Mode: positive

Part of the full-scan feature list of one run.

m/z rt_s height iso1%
229.139 189 1.4e4 -
173.080 189 4.0e3 -
784.583 189 3.4e3 -
789.430 189 3.3e3 -
521.024 190 4.8e3 -
520.769 190 4.1e3 -
572.834 190 3.7e3 -
185.022 190 3.7e3 -
521.277 190 3.3e3 -
541.278 190 3.9e3 -
204.104 190 4.7e3 -
519.247 190 3.6e3 58
241.105 191 1.6e4 -
521.808 191 5.1e3 55
331.192 191 3.8e3 -
599.061 191 4.4e3 88
599.319 192 6.1e3 -
605.855 192 5.6e3 68
581.323 192 5.2e3 55
257.975 192 4.2e3 -
188.068 192 4.1e3 -
185.113 192 3.6e3 -
218.151 192 4.8e3 -
690.709 192 4.5e3 36
691.376 192 3.5e3 -
626.862 192 6.8e3 -
255.945 193 1.1e4 -
639.795 193 9.1e3 59
272.936 193 7.4e3 -
548.791 193 5.1e3 -
720.888 193 4.9e3 -
720.635 193 5.4e3 56
215.093 193 4.5e3 -
737.885 193 3.7e3 89
271.114 193 3.5e3 -
670.890 194 6.3e3 70
654.389 194 5.8e3 82
576.319 194 5.5e3 -
257.979 194 4.0e3 -
689.900 194 1.6e4 82
255.942 194 1.1e4 -
576.075 194 4.4e3 -
618.972 194 3.7e3 110
218.148 195 5.0e3 -
671.844 195 4.6e3 104
147.035 195 4.1e3 -
600.653 195 3.4e3 -
500.295 195 3.5e3 -
218.974 195 4.1e3 -
652.313 196 1.1e4 27
440.533 196 8.4e3 67
422.558 196 7.9e3 22
644.329 196 6.6e3 41
663.304 196 4.2e3 80
185.022 196 3.8e3 -
259.199 196 1.9e4 -
563.809 196 1.1e4 71
660.793 196 5.3e3 -
435.208 196 4.1e3 -
739.768 196 3.8e3 88
718.029 196 2.1e4 106
548.511 196 7.8e3 36
548.264 196 6.4e3 96
730.678 196 5.5e3 119
759.893 196 5.3e3 141
683.014 196 4.0e3 110
725.357 196 3.8e3 91
203.063 196 9.5e3 15
760.146 196 8.6e3 51
737.705 197 6.5e3 124
218.151 197 4.8e3 -
553.780 197 1.5e4 35
553.528 197 1.3e4 77
236.999 197 5.1e3 -
256.168 197 3.9e3 -
231.907 198 6.1e3 -
471.942 198 3.3e3 102
741.707 198 1.2e4 125
566.270 198 4.9e3 43
566.028 198 4.8e3 75
736.388 198 3.9e3 73
218.977 198 3.8e3 -
751.120 199 3.7e3 -
285.131 199 1.4e4 -
666.853 199 1.1e4 86
457.553 199 4.5e3 64
712.371 199 3.5e3 -
767.166 199 3.4e3 -
743.392 199 1.2e4 42
766.863 199 9.3e3 -
712.013 199 7.8e3 -
767.012 199 6.2e3 -
185.114 200 1.6e4 -
830.513 200 1.0e4 -
744.058 200 8.8e3 -
772.698 200 5.5e3 -
664.748 200 4.3e3 -
247.083 200 3.9e3 -
944.182 200 3.3e3 -
651.132 200 1.6e4 -
650.984 200 1.5e4 -
705.482 200 1.4e4 -
743.736 200 1.1e4 -
846.372 200 1.1e4 -
939.735 200 1.0e4 -
651.288 200 6.5e3 -
905.917 200 5.6e3 -
714.645 200 5.0e3 -
705.649 200 4.9e3 -
857.473 200 4.8e3 -
996.513 200 4.3e3 -
723.084 200 3.7e3 -
627.315 200 5.6e3 -
620.804 200 3.7e3 -
333.135 200 3.7e3 -
996.616 200 3.4e3 -
846.175 201 1.9e4 -
240.150 201 1.9e4 -
272.933 201 7.2e3 -
857.362 201 3.7e3 -
370.504 201 4.2e3 -
846.272 201 1.6e4 -
940.407 201 7.0e3 -
939.960 202 2.2e4 -
940.069 202 2.1e4 -
940.296 202 1.1e4 -
489.014 202 4.0e3 83
676.006 202 3.4e3 -
594.295 202 1.2e4 86
792.728 202 5.0e3 -
781.612 202 4.9e3 56
781.862 202 4.5e3 -
652.017 202 3.8e3 68
684.274 202 3.5e3 -
481.690 202 3.4e3 -
942.393 202 1.9e4 74
940.185 202 1.5e4 -
594.548 202 1.4e4 45
641.251 202 1.0e4 88
792.054 202 5.6e3 47
628.598 202 4.4e3 101
625.493 202 3.7e3 -
625.690 202 3.5e3 -
998.941 203 9.7e3 -
999.070 203 6.2e3 -
694.416 203 8.6e3 84
999.127 203 3.9e3 -
830.454 203 9.1e3 -
274.202 203 3.7e3 -
998.754 204 1.5e4 -
922.396 204 5.2e3 -
257.975 204 4.1e3 -
922.843 204 3.4e3 -
584.354 204 2.5e4 93
655.340 204 8.1e3 36
991.129 204 6.4e3 -
922.505 204 5.8e3 -
744.677 204 4.5e3 -
597.336 204 3.6e3 -
830.353 205 7.6e3 -
876.022 205 4.5e3 64
999.007 205 5.2e3 -
290.945 205 4.7e3 -
654.545 205 4.0e3 -
654.343 205 5.5e3 -
772.203 205 4.9e3 -
545.290 205 4.1e3 63
771.996 205 3.6e3 -
203.063 206 1.3e4 15
805.384 206 1.1e4 -
805.189 206 1.1e4 -
805.588 206 9.0e3 -
236.999 206 5.0e3 -
804.987 206 4.4e3 75
637.866 206 2.2e4 79
805.785 206 6.9e3 -
574.534 207 3.5e3 -
574.281 207 3.4e3 -
765.704 207 3.3e3 -
184.002 208 1.3e4 -
474.356 208 8.4e3 39
218.151 208 4.7e3 -
126.992 208 4.4e3 -
562.917 208 3.3e3 -
199.187 208 4.8e3 -
563.119 208 4.5e3 -
563.323 208 4.2e3 -
469.601 208 3.7e3 -
304.247 209 8.9e3 -
236.999 209 5.2e3 -
154.989 209 3.4e3 -
262.073 209 1.1e4 -
284.054 209 1.0e4 -
758.380 210 3.8e3 -
331.209 210 8.6e3 -
98.984 211 4.6e3 -
316.054 211 1.8e4 -
198.940 211 1.7e4 -
318.876 211 1.2e4 -
273.953 211 7.4e3 -
